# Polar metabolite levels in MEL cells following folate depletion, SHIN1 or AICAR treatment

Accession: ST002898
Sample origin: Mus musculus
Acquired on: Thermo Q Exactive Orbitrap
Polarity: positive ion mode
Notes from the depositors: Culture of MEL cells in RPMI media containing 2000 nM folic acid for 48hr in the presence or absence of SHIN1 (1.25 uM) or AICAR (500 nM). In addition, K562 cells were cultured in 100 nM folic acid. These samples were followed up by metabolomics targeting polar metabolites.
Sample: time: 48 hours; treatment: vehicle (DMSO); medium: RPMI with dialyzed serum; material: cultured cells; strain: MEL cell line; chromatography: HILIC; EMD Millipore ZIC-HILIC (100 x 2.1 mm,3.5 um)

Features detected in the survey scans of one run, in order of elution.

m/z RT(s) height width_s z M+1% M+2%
174.087 158 4.0e5 9 - - -
251.114 158 3.7e5 4 - - -
370.135 158 2.7e5 4 - - -
358.207 158 2.5e5 6 - - -
287.088 159 1.5e6 20 1 19 -
271.043 159 1.1e6 10 1 3 -
282.118 159 1.1e6 23 - - -
183.113 159 9.2e5 21 - - -
132.066 159 4.2e5 9 - - -
752.558 159 3.5e5 6 - - -
121.076 159 3.4e5 10 - - -
312.326 159 3.0e5 20 - - -
186.089 159 2.9e5 6 - - -
84.285 159 2.8e5 9 - - -
274.103 159 2.8e5 6 - - -
311.099 159 2.4e5 11 - - -
86.097 161 1.9e6 27 - - -
149.032 161 1.5e6 11 - - -
360.363 161 7.4e5 34 - - -
91.717 161 5.5e5 21 - - -
107.061 161 5.0e5 11 - - -
275.076 161 4.1e5 6 - - -
742.574 161 3.6e5 11 - - -
230.122 161 2.9e5 6 - - -
212.067 161 2.8e5 6 - - -
286.080 161 2.7e5 4 - - -
364.135 161 2.5e5 11 - - -
341.109 162 1.2e6 10 1 20 -
259.129 162 4.1e5 10 - - -
348.083 162 3.9e5 9 - - -
304.103 162 3.4e5 4 - - -
168.123 164 1.5e6 13 - - -
254.187 164 7.4e5 21 1 21 -
96.021 164 5.7e5 11 - - -
121.061 164 5.6e5 9 - - -
780.552 164 3.7e5 10 - - -
74.097 164 3.4e5 9 - - -
234.157 164 2.6e5 6 - - -
266.114 165 1.3e6 18 - - -
401.069 165 7.6e5 14 - - -
200.080 165 5.6e5 14 - - -
341.098 165 2.5e5 4 - - -
171.069 166 1.5e6 10 - - -
121.040 166 1.4e6 11 - - -
315.015 166 7.4e5 6 - - -
230.139 166 5.9e5 36 - - -
95.060 166 5.0e5 21 - - -
800.616 166 3.9e5 10 - - -
112.063 166 3.8e5 11 - - -
279.059 166 3.0e5 17 - - -
317.013 166 2.9e5 4 - - -
359.042 166 2.8e5 6 - - -
268.093 166 2.5e5 21 - - -
228.087 168 2.0e6 30 - - -
288.119 168 1.5e6 32 1 17 -
87.052 168 9.1e5 10 - - -
230.085 168 8.6e5 21 - - -
304.300 168 8.3e5 28 1 22 -
193.058 168 7.0e5 16 - - -
203.055 168 6.1e5 20 - - -
332.109 168 4.9e5 19 - - -
258.080 168 4.7e5 11 - - -
247.045 168 4.5e5 16 - - -
209.066 168 4.4e5 6 - - -
171.137 168 4.3e5 7 - - -
790.623 168 3.8e5 19 - - -
89.060 168 3.3e5 7 - - -
304.103 168 2.9e5 26 - - -
295.054 168 2.9e5 16 - - -
433.107 168 2.7e5 9 - - -
345.093 168 2.7e5 13 - - -
263.088 168 2.5e5 7 - - -
387.121 168 2.5e5 9 - - -
360.140 168 2.5e5 11 - - -
361.366 168 2.4e5 10 - - -
396.114 168 1.2e6 21 - - -
276.119 168 2.5e5 9 - - -
273.072 169 1.7e6 16 1 12 -
228.098 169 1.7e6 27 - - -
191.055 169 1.6e6 11 - - -
223.093 169 1.5e6 16 - - -
259.043 169 1.2e6 9 - - -
119.079 169 1.1e6 11 - - -
173.080 169 1.1e6 13 - - -
231.048 169 1.1e6 10 - - -
131.082 169 9.0e5 11 - - -
203.067 169 8.2e5 16 - - -
214.082 169 7.9e5 36 - - -
184.024 169 7.6e5 11 - - -
258.061 169 7.6e5 18 - - -
240.051 169 6.9e5 7 - - -
244.022 169 6.0e5 17 - - -
378.103 169 5.0e5 31 - - -
182.045 169 5.0e5 9 - - -
238.092 169 4.6e5 39 - - -
207.050 169 4.2e5 14 - - -
796.622 169 4.1e5 13 - - -
705.526 169 4.0e5 20 - - -
251.064 169 4.0e5 13 - - -
771.609 169 3.9e5 17 - - -
174.040 169 3.7e5 7 - - -
206.103 169 3.6e5 9 - - -
87.399 169 3.4e5 17 - - -
186.040 169 2.8e5 9 - - -
169.025 169 2.7e5 7 - - -
131.034 169 2.5e5 7 - - -
280.043 169 2.5e5 9 - - -
277.056 169 2.5e5 17 - - -
251.114 169 2.5e5 6 - - -
330.066 170 5.6e5 9 1 7 7
111.055 171 1.9e6 14 - - -
162.088 171 8.4e5 10 - - -
159.029 171 7.5e5 11 - - -
210.076 171 6.5e5 11 - - -
226.035 171 6.4e5 13 - - -
136.062 171 4.8e5 20 - - -
470.132 171 4.6e5 7 1 10 -
74.060 171 4.3e5 31 - - -
140.071 171 4.3e5 11 - - -
327.066 171 4.2e5 10 - - -
189.040 171 4.0e5 7 - - -
439.137 171 3.0e5 9 - - -
152.034 171 2.5e5 7 - - -
298.097 172 2.2e6 11 - - -
145.061 172 1.3e6 10 - - -
226.091 172 1.2e6 16 - - -
202.180 172 1.0e6 24 - - -
142.050 172 8.1e5 57 - - -
235.108 172 5.1e5 10 - - -
171.149 172 4.7e5 51 - - -
170.101 172 4.7e5 13 - - -
100.039 172 4.0e5 9 - - -
310.065 172 4.0e5 13 - - -
299.105 172 3.8e5 7 1 10 -
358.061 172 3.3e5 6 - - -
270.072 172 3.3e5 17 - - -
324.093 172 3.1e5 10 - - -
354.120 172 3.0e5 7 1 16 -
243.061 172 2.9e5 7 - - -
109.076 172 2.9e5 6 - - -
274.056 172 2.8e5 11 - - -
440.121 172 2.6e5 7 - - -
315.071 172 2.6e5 20 - - -
140.034 174 3.8e5 20 - - -
285.059 174 3.7e5 7 - - -
237.061 174 3.6e5 16 - - -
760.617 174 3.3e5 16 - - -
292.029 174 3.2e5 4 - - -
286.311 174 2.5e5 7 - - -
316.084 174 4.6e5 9 - - -
156.066 175 1.3e6 23 - - -
199.079 175 1.2e6 14 - - -
154.098 175 1.1e6 14 - - -
265.108 175 8.5e5 6 - - -
262.112 175 5.0e5 31 - - -
787.668 175 4.1e5 27 - - -
229.155 175 4.1e5 29 - - -
213.124 175 3.8e5 16 - - -
203.103 175 3.6e5 46 - - -
334.077 175 3.5e5 16 - - -
253.082 175 3.2e5 14 - - -
226.181 175 3.1e5 11 - - -
254.077 175 3.0e5 10 - - -
370.078 175 2.9e5 7 - - -
324.055 175 2.9e5 9 - - -
202.108 175 2.7e5 10 - - -
758.605 175 2.7e5 6 - - -
351.121 175 1.0e6 9 1 19 -
322.114 175 5.9e5 26 - - -
242.114 176 2.2e6 27 - - -
179.043 176 1.3e6 13 - - -
154.050 176 1.2e6 20 - - -
158.058 176 1.1e6 14 - - -
158.045 176 1.1e6 19 - - -
244.082 176 1.0e6 24 - - -
214.119 176 1.0e6 33 - - -
285.089 176 9.8e5 7 - - -
246.061 176 8.9e5 21 - - -
288.071 176 8.3e5 26 - - -
239.088 176 7.8e5 13 - - -
233.077 176 7.4e5 16 - - -
217.071 176 6.8e5 20 - - -
276.072 176 5.7e5 23 - - -
283.110 176 5.3e5 7 - - -
181.061 176 3.6e5 7 - - -
310.114 176 3.5e5 19 - - -
274.112 176 3.2e5 14 - - -
809.588 176 3.2e5 9 - - -
113.023 176 3.0e5 13 - - -
79.029 176 2.8e5 10 - - -
287.124 176 2.7e5 6 - - -
130.159 176 2.5e5 9 - - -
168.077 178 1.3e6 17 - - -
157.054 178 1.0e6 7 - - -
161.045 178 9.9e5 20 - - -
244.043 178 9.8e5 19 - - -
315.082 178 9.2e5 26 - - -
148.051 178 8.9e5 13 - - -
341.109 178 5.9e5 10 - - -
288.135 178 4.0e5 16 - - -
261.072 178 3.6e5 6 - - -
157.114 178 3.4e5 9 - - -
357.093 178 3.1e5 13 - - -
226.119 178 2.5e5 14 - - -
352.105 178 1.2e6 9 1 17 -
207.038 179 1.6e6 14 - - -
118.050 179 1.3e6 17 - - -
318.080 179 1.0e6 24 - - -
252.108 179 8.1e5 20 - - -
128.046 179 5.3e5 10 - - -
437.122 179 4.9e5 9 - - -
775.603 179 3.8e5 7 - - -
253.022 179 3.5e5 21 - - -
347.120 179 3.4e5 10 - - -
371.090 179 3.2e5 10 1 14 -
297.119 179 3.2e5 10 - - -
362.109 179 3.2e5 24 - - -
223.064 179 2.7e5 7 - - -
166.061 181 1.1e6 14 - - -
295.114 181 7.1e5 19 - - -
329.098 181 7.0e5 21 - - -
267.109 181 7.0e5 11 - - -
285.108 181 5.8e5 27 - - -
348.140 181 4.8e5 20 - - -
112.039 181 3.7e5 23 - - -
351.108 181 3.4e5 7 - - -
192.070 181 3.4e5 14 - - -
240.098 181 3.3e5 6 - - -
126.066 181 3.1e5 9 - - -
84.058 181 3.0e5 6 - - -
229.046 182 1.1e6 19 - - -
202.083 182 8.6e5 17 - - -
144.066 182 8.2e5 37 - - -
503.132 182 8.1e5 7 1 14 -
190.017 182 6.8e5 17 - - -
256.093 182 5.8e5 33 - - -
173.132 182 3.9e5 6 - - -
123.092 182 3.0e5 11 - - -
147.067 182 2.9e5 7 - - -
226.083 182 2.9e5 13 - - -
201.051 184 1.7e6 24 - - -
143.082 184 1.3e6 33 - - -
109.040 184 8.3e5 13 - - -
327.054 184 7.1e5 11 - - -
226.046 184 6.7e5 23 - - -
165.030 184 5.7e5 23 - - -
273.120 184 4.2e5 9 - - -
259.056 184 3.7e5 17 - - -
212.056 184 3.2e5 6 - - -
372.040 184 3.1e5 10 - - -
339.346 184 2.9e5 16 - - -
388.088 184 2.8e5 20 - - -
274.104 185 1.8e6 9 1 12 11
289.056 185 1.4e6 17 1 17 -
527.154 185 1.4e6 5 1 19 -
454.136 185 1.3e6 4 - - -
509.130 185 1.2e6 7 - - -
263.076 185 1.2e6 23 - - -
304.114 185 8.9e5 10 1 5 6
229.032 185 8.1e5 39 - - -
286.104 185 8.0e5 16 - - -
442.064 185 7.8e5 7 - - -
238.083 185 7.5e5 29 - - -
460.088 185 6.6e5 6 1 6 -
542.080 185 6.5e5 9 1 14 -
186.076 185 5.9e5 21 - - -
116.071 185 5.9e5 33 - - -
459.035 185 5.6e5 7 - - -
539.141 185 5.6e5 9 - - -
406.028 185 5.2e5 10 - - -
292.066 185 5.1e5 13 - - -
168.066 185 5.0e5 20 - - -
557.164 185 4.9e5 6 - - -
465.043 185 4.8e5 7 - - -
524.143 185 4.8e5 3 - - -
129.066 185 4.8e5 11 - - -
434.111 185 4.5e5 11 - - -
284.088 185 4.1e5 24 - - -
577.133 185 3.8e5 6 - - -
466.137 185 3.8e5 11 - - -
391.086 185 3.4e5 33 - - -
526.158 185 3.3e5 6 - - -
333.006 185 3.3e5 7 - - -
376.135 185 3.2e5 13 - - -
481.017 185 3.0e5 6 - - -
541.084 185 3.0e5 9 - - -
347.109 185 2.9e5 24 - - -
532.109 185 2.4e5 4 - - -
464.102 185 2.4e5 7 - - -
415.116 185 8.5e5 11 1 9 -
311.109 185 6.0e5 11 - - -
191.093 186 5.3e5 11 - - -
235.082 186 4.6e5 13 - - -
226.155 186 4.1e5 17 - - -
297.109 186 3.9e5 17 - - -
244.101 186 3.2e5 16 - - -
113.023 186 2.8e5 11 - - -
314.181 186 2.8e5 11 - - -
362.072 187 3.1e5 24 - - -
272.124 188 2.2e6 13 1 12 -
245.113 188 2.0e6 20 - - -
223.069 188 1.6e6 13 - - -
170.056 188 1.4e6 13 - - -
231.061 188 1.2e6 20 - - -
346.077 188 1.1e6 17 1 6 -
115.050 188 8.5e5 20 - - -
426.125 188 7.6e5 14 - - -
167.093 188 6.2e5 14 - - -
227.084 188 5.4e5 11 - - -
321.129 188 4.4e5 30 - - -
128.107 188 3.7e5 24 - - -
233.114 188 3.3e5 10 - - -
256.130 188 3.0e5 11 - - -
130.159 188 2.8e5 10 - - -
379.099 188 2.8e5 6 - - -
335.109 188 2.7e5 40 - - -
267.098 188 2.5e5 9 - - -
395.130 188 2.5e5 14 - - -
334.125 188 7.8e5 10 1 6 -
309.129 188 4.0e5 11 - - -
160.061 189 2.2e6 27 - - -
264.108 189 1.7e6 20 1 11 -
277.119 189 1.5e6 13 1 18 -
187.108 189 1.4e6 30 - - -
144.982 189 9.8e5 13 - - -
97.076 189 8.6e5 16 - - -
248.113 189 8.3e5 24 - - -
192.076 189 7.0e5 14 - - -
406.146 189 6.3e5 11 - - -
386.129 189 5.7e5 15 - - -
142.621 189 5.5e5 23 - - -
173.092 189 5.4e5 23 - - -
239.176 189 5.1e5 19 - - -
190.108 189 5.1e5 53 - - -
233.066 189 4.9e5 17 - - -
146.981 189 4.7e5 13 - - -
304.066 189 3.9e5 20 - - -
350.109 189 3.9e5 19 - - -
302.135 189 3.9e5 31 - - -
88.039 189 3.8e5 17 - - -
324.129 189 3.7e5 11 - - -
84.045 189 3.3e5 17 - - -
305.061 189 3.2e5 11 - - -
334.094 189 3.2e5 13 - - -
431.080 189 2.9e5 16 - - -
290.070 189 2.4e5 16 - - -
259.093 191 2.2e6 24 - - -
97.040 191 8.9e5 9 - - -
264.072 191 8.6e5 20 - - -
140.082 191 7.6e5 16 - - -
232.093 191 5.3e5 40 - - -
498.146 191 4.7e5 10 - - -
367.135 191 4.3e5 17 - - -
148.061 191 4.1e5 14 - - -
265.103 191 4.0e5 13 - - -
201.080 191 3.9e5 11 - - -
298.114 191 3.5e5 6 - - -
785.654 191 3.5e5 6 - - -
236.040 191 3.5e5 14 - - -
124.040 191 3.1e5 9 - - -
181.061 191 2.7e5 11 - - -
744.555 191 2.6e5 9 - - -
374.072 191 2.5e5 11 - - -
291.119 191 8.1e5 33 - - -
130.050 192 1.7e6 23 - - -
299.088 192 1.3e6 23 - - -
200.072 192 1.2e6 11 - - -
405.119 192 9.2e5 9 - - -
216.087 192 8.9e5 19 - - -
400.153 192 7.3e5 10 - - -
368.119 192 7.0e5 23 - - -
199.108 192 6.6e5 20 - - -
272.040 192 5.0e5 20 - - -
188.092 192 4.7e5 16 - - -
339.140 192 4.6e5 14 - - -
601.102 192 4.5e5 16 - - -
405.132 192 4.2e5 10 - - -
374.120 192 4.1e5 20 - - -
510.090 192 4.1e5 10 - - -
227.103 192 4.1e5 26 - - -
196.108 192 4.0e5 16 - - -
229.155 192 3.9e5 6 - - -
596.147 192 3.8e5 6 - - -
223.118 192 3.5e5 10 - - -
250.056 192 3.4e5 13 - - -
226.119 192 3.4e5 7 - - -
286.092 192 3.4e5 25 - - -
359.109 192 3.3e5 19 - - -
146.081 192 3.2e5 13 - - -
424.090 192 3.0e5 17 - - -
428.098 192 2.6e5 10 - - -
255.098 192 2.6e5 10 - - -
409.098 192 2.6e5 6 - - -
287.040 192 2.5e5 16 - - -
404.132 192 2.5e5 4 - - -
399.156 192 2.4e5 6 - - -
200.056 194 1.6e6 27 - - -
180.087 194 1.1e6 19 - - -
204.087 194 1.1e6 33 - - -
306.082 194 9.9e5 20 1 5 -
